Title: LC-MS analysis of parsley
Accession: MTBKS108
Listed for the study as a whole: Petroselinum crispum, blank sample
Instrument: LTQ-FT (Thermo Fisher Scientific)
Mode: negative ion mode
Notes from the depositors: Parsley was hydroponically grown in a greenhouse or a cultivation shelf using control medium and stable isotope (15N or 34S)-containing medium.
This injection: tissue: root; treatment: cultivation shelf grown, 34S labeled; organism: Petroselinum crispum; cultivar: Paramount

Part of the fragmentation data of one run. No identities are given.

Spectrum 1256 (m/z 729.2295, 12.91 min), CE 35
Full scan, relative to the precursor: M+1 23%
	355.3495 <7>
	620.1411 <19>
	667.6280 <4>
	682.9200 <26>
	687.0992 <12>
	712.2597 <100>

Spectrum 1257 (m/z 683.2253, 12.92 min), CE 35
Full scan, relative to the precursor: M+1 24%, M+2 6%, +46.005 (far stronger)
	341.1612 <100>

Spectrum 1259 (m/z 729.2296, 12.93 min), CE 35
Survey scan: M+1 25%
	355.2819 <76>
	666.4329 <72>
	682.4957 <56>
	683.3845 <100>
	684.3575 <50>

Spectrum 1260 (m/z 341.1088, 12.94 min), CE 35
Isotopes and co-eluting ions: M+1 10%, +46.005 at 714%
	101.0161 <6>
	112.9365 <20>
	118.9442 <17>
	124.9952 <5>
	130.9174 <7>
	143.0182 <21>
	160.9820 <19>
	179.0089 <100>

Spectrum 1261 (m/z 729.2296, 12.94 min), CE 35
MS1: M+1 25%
	451.0039 <7>
	692.1012 <5>
	712.2164 <100>

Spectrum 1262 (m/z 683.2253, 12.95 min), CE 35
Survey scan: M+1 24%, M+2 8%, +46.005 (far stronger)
	341.2545 <100>

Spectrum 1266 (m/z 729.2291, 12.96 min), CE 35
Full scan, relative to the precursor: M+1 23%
	517.9998 <43>
	691.9838 <38>
	712.0189 <100>

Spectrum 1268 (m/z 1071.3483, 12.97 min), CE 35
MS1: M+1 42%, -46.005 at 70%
	740.0859 <23>
	940.1191 <15>
	1032.0217 <100>
	1051.8979 <20>

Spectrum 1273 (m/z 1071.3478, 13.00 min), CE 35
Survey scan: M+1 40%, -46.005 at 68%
	526.2421 <44>
	859.9803 <67>
	1051.0909 <58>
	1052.0630 <100>

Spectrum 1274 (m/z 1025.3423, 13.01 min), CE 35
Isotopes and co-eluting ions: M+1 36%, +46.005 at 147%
	1005.0193 <100>

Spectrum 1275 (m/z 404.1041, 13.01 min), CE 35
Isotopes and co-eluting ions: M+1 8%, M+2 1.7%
	157.1582 <6>
	244.2756 <5>
	341.3242 <28>
	343.2456 <100>

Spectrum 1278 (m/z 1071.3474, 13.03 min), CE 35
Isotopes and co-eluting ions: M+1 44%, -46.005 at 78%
	1032.1896 <100>
	1052.2834 <89>

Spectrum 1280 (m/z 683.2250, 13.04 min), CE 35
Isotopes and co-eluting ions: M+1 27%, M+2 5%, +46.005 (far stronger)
	341.1608 <100>
	342.2638 <33>

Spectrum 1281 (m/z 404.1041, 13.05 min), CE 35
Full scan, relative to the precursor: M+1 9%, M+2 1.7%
	243.1302 <23>
	244.0238 <16>
	338.2145 <50>
	342.1840 <60>
	343.2854 <73>
	360.3816 <100>

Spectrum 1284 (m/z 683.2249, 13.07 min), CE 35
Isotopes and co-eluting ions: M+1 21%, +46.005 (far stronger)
	341.1976 <100>
	342.2177 <68>

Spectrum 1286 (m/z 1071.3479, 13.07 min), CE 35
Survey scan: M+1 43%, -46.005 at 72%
	1052.2776 <37>
	1054.3677 <100>

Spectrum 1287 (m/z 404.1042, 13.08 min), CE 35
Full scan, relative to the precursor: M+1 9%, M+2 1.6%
	241.9752 <100>
	341.1856 <34>

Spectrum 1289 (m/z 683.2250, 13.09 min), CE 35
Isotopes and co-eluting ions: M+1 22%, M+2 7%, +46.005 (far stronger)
	341.1407 <100>
	342.1246 <83>

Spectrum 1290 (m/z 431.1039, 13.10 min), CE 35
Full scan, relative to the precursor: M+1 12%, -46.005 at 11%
	341.1641 <100>
	342.6427 <4>
	411.0288 <4>

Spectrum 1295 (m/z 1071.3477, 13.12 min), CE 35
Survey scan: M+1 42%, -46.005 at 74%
	740.3011 <100>

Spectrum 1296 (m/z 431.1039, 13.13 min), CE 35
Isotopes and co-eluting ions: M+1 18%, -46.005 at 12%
	124.8688 <4>
	341.1027 <100>

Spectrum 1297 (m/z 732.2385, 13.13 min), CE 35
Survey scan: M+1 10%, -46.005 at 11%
	500.0176 <29>
	692.3081 <8>
	712.1932 <100>
	713.2050 <33>

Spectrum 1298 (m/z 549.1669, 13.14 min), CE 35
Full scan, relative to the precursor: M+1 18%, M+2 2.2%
	207.1330 <61>
	504.1184 <100>

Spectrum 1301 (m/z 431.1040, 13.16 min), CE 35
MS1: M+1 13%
	341.1149 <100>
	342.0789 <15>

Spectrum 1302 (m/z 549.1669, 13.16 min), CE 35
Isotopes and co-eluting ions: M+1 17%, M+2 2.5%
	206.9566 <100>
	207.9403 <27>
	341.0885 <92>

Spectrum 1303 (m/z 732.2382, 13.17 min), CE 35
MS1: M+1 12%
	519.8730 <100>
	712.2368 <95>

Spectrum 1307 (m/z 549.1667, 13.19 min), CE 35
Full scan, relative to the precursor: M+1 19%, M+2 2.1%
	207.0938 <100>
	207.9613 <72>
	504.3279 <50>

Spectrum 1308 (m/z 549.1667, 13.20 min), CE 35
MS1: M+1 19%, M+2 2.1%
	207.0546 <100>
	503.3700 <74>

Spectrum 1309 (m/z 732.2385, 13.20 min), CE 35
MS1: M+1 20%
	324.6969 <22>
	570.2632 <17>
	712.3287 <100>

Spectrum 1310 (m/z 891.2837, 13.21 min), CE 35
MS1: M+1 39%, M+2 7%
	324.1013 <54>
	560.1819 <46>
	659.9412 <100>
	872.0762 <33>

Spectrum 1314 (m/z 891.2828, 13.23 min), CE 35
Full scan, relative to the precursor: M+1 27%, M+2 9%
	608.6544 <8>
	659.8860 <27>
	719.7597 <44>
	872.0114 <100>

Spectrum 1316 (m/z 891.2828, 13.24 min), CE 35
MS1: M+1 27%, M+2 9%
	540.3442 <12>
	610.1792 <60>
	759.7878 <100>
	852.1144 <29>

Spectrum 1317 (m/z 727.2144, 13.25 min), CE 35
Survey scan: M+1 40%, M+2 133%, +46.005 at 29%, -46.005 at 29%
	565.2597 <100>

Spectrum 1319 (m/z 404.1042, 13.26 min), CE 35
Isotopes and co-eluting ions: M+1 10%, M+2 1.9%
	241.8353 <60>
	341.3651 <100>

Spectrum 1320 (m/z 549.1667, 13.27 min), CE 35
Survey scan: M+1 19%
	209.0213 <100>
	505.3514 <11>

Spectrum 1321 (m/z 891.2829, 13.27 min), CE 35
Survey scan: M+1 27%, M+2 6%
	828.3402 <63>
	872.5070 <100>

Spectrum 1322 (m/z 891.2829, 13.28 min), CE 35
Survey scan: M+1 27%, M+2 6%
	550.2253 <29>
	829.2809 <33>
	862.3703 <39>
	872.3307 <100>
	873.1242 <17>

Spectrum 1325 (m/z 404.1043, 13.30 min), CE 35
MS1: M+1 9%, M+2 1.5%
	242.1180 <91>
	341.0433 <100>

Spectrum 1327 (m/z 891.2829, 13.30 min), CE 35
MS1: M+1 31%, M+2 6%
	387.3997 <37>
	609.9172 <100>
	740.0294 <48>
	829.5612 <17>
	871.9423 <16>

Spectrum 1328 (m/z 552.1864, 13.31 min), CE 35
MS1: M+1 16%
	208.9758 <100>
	210.1352 <46>
	505.3678 <7>
	506.2569 <11>

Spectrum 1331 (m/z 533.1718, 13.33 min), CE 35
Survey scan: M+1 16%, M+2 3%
	190.9980 <100>

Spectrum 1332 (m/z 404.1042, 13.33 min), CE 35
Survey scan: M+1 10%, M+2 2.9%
	241.9670 <100>
	341.0323 <49>

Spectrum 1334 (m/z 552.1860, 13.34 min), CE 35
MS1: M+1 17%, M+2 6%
	209.0440 <100>
	210.1002 <31>
	505.2972 <9>
	506.3224 <10>

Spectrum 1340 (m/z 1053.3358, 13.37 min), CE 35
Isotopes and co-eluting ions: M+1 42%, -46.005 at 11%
	612.3795 <100>

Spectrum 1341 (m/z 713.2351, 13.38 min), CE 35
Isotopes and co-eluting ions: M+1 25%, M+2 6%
	209.1413 <100>

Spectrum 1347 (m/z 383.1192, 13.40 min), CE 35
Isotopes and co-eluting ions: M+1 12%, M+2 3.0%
	191.1083 <100>

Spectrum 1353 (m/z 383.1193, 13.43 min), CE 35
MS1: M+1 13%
	191.0487 <100>

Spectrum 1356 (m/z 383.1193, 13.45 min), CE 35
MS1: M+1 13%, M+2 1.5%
	191.0284 <100>

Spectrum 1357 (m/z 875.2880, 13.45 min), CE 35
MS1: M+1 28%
	747.1501 <100>

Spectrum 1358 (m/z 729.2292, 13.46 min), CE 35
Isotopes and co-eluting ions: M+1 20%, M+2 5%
	226.1668 <17>
	554.2714 <32>
	564.3107 <34>
	642.5433 <100>
	667.4107 <33>

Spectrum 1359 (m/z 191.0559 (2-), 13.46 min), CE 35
	70.9798 <5>
	85.0115 <89>
	86.9440 <14>
	92.9461 <38>
	98.9551 <6>
	108.9911 <17>
	110.9193 <29>
	126.9830 <100>
	153.0488 <6>
	154.9505 <9>
	170.9964 <23>
	173.0365 <86>

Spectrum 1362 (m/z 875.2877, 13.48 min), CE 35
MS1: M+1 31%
	290.0329 <100>
	371.4234 <27>
	439.0803 <27>
	645.4117 <51>
	666.7704 <21>
	695.2047 <23>

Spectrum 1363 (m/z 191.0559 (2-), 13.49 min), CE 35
	59.0055 <6>
	71.0796 <5>
	84.9789 <82>
	86.9171 <15>
	93.0136 <44>
	98.9992 <5>
	109.0123 <24>
	110.9308 <29>
	114.9502 <6>
	127.0317 <100>
	153.0422 <8>
	155.0073 <10>
	171.0091 <24>
	173.0401 <94>

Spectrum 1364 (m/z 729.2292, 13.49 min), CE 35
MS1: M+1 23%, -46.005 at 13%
	388.0515 <100>
	472.9993 <89>
	492.4535 <49>
	666.6245 <77>

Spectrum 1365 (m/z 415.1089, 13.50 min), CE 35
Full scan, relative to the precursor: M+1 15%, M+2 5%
	221.1166 <27>
	253.2830 <93>
	260.2323 <34>
	283.0326 <74>
	299.0739 <96>
	341.4231 <49>
	370.9115 <100>
	371.9273 <33>

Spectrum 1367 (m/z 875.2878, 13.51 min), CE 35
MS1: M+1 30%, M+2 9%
	341.2716 <73>
	369.4124 <100>
	532.1871 <45>
	645.6531 <40>
	665.4849 <42>
	702.8104 <89>

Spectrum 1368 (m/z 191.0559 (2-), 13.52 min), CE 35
	58.8777 <6>
	84.9654 <83>
	86.8873 <15>
	92.9637 <49>
	98.8766 <5>
	108.8940 <21>
	110.9687 <40>
	126.9989 <99>
	136.9762 <5>
	144.9710 <5>
	153.0607 <5>
	155.0657 <9>
	171.0899 <36>
	173.0452 <100>

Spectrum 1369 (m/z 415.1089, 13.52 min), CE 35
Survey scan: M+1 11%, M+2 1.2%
	260.0420 <8>
	265.1128 <11>
	283.1186 <37>
	283.9290 <13>
	286.3027 <12>
	316.9738 <17>
	341.0413 <43>
	355.1747 <22>
	370.9890 <100>
	372.4370 <28>
	397.3595 <47>

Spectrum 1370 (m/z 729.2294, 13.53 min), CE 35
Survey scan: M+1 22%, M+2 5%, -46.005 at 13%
	256.1222 <100>
	554.5939 <84>

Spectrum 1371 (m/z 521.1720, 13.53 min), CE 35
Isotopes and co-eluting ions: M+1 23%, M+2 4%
	179.0592 <100>

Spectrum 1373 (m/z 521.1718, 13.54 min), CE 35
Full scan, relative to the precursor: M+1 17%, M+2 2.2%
	178.9878 <100>

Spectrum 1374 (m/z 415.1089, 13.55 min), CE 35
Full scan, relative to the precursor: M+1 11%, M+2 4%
	191.0512 <5>
	214.0635 <7>
	221.0056 <8>
	283.0056 <17>
	371.0077 <100>
	395.3065 <6>
	397.1097 <20>

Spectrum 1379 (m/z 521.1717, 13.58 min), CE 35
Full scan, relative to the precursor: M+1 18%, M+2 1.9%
	179.0470 <100>
	433.1264 <10>
	435.3562 <12>

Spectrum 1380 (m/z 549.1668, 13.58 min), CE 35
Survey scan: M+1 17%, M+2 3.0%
	206.8928 <32>
	503.2219 <100>

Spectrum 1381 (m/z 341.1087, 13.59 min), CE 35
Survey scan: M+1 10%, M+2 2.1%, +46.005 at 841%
	100.9268 <9>
	113.0188 <16>
	118.9900 <15>
	130.8574 <6>
	143.0318 <20>
	148.8976 <5>
	161.0265 <20>
	178.9284 <100>

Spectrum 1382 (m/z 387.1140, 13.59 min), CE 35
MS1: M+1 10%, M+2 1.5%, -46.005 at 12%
	341.2571 <14>
	342.2595 <100>

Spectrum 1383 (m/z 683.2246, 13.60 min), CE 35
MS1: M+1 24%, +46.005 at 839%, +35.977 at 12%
	341.1791 <100>

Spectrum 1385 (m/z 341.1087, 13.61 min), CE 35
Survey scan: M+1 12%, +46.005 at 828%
	112.9500 <16>
	118.9888 <11>
	130.9807 <6>
	143.0407 <18>
	148.8552 <5>
	160.9471 <15>
	179.0079 <100>

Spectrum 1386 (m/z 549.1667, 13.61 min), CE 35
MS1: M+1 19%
	207.0424 <21>
	503.1891 <100>

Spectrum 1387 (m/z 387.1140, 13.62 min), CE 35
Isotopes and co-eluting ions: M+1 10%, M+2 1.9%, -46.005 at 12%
	341.2147 <10>
	342.2262 <100>

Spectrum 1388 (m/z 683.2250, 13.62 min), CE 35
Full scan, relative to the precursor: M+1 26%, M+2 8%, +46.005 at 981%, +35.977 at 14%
	341.2253 <100>

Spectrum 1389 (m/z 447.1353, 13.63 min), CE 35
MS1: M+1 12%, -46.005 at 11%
	341.0591 <100>
	415.2362 <22>
	428.1685 <83>
	429.3434 <95>

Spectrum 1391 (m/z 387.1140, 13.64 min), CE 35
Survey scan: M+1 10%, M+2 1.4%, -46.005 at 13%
	341.2457 <14>
	342.2318 <100>

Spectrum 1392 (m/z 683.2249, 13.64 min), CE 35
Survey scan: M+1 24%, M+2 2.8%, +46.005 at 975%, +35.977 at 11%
	341.1511 <100>

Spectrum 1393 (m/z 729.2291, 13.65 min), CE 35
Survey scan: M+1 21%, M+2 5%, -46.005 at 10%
	227.3177 <62>
	388.0174 <11>
	406.1368 <100>
	687.3166 <98>

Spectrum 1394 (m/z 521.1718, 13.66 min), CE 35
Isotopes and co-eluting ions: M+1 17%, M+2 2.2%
	318.1380 <100>
	329.8648 <24>

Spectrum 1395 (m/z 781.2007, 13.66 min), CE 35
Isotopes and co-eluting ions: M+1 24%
	276.2482 <92>
	333.0378 <33>
	438.9421 <100>
	649.4308 <63>
	763.4301 <43>

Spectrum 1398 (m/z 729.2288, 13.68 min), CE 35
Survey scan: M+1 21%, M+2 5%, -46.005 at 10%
	386.5610 <75>
	389.0209 <100>
	585.5923 <32>

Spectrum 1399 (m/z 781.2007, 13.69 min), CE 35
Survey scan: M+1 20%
	439.2859 <100>
	495.3553 <11>
	531.6953 <51>
	575.2353 <65>
	635.2734 <25>
	645.3589 <5>
	698.6111 <60>
	734.1696 <18>
	735.3371 <9>
	763.0596 <50>

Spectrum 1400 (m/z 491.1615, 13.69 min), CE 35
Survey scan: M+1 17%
	149.0377 <100>

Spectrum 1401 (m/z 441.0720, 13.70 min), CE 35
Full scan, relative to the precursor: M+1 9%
	191.0925 <12>
	192.1587 <8>
	209.1470 <17>
	235.1046 <25>
	260.3204 <23>
	292.2628 <8>
	297.9644 <10>
	318.0988 <6>
	341.1297 <44>
	394.1634 <6>
	395.1897 <100>
	405.3026 <6>
	422.3354 <37>
	423.2381 <14>

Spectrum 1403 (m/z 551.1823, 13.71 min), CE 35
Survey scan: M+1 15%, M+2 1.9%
	209.1677 <100>
	210.1314 <67>

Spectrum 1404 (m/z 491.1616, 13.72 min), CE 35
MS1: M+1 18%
	149.0577 <100>

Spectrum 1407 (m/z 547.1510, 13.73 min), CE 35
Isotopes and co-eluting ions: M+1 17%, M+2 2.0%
	205.0864 <70>
	264.9758 <97>
	282.9835 <72>
	396.9934 <37>
	426.3915 <100>
	456.2124 <18>

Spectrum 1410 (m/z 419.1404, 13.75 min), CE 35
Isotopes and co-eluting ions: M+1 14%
	337.1531 <100>
	401.0932 <12>

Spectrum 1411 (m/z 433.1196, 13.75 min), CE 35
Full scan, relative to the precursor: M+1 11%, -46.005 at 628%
	345.1996 <100>
	389.1827 <41>
	414.2189 <13>
	415.1648 <50>

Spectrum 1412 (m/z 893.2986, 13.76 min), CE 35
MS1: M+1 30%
	389.2308 <15>
	396.6935 <19>
	397.3110 <38>
	551.2323 <100>
	556.3725 <44>
	607.0694 <9>
	611.0073 <13>
	644.7060 <5>
	645.4633 <15>
	669.1199 <10>
	715.4067 <29>

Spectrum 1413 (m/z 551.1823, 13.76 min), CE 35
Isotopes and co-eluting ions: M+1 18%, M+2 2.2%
	209.0442 <100>
	210.0339 <36>
	211.1130 <50>

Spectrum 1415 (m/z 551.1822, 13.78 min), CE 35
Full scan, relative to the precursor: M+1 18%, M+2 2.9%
	209.0843 <100>

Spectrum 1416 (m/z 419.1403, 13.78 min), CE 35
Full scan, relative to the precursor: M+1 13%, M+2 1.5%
	209.2311 <78>
	319.1778 <17>
	337.1912 <100>

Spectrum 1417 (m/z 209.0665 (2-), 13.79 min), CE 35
	84.9780 <11>
	86.9070 <16>
	98.9546 <4>
	110.9692 <13>
	128.9565 <100>
	140.9707 <7>
	158.9995 <50>
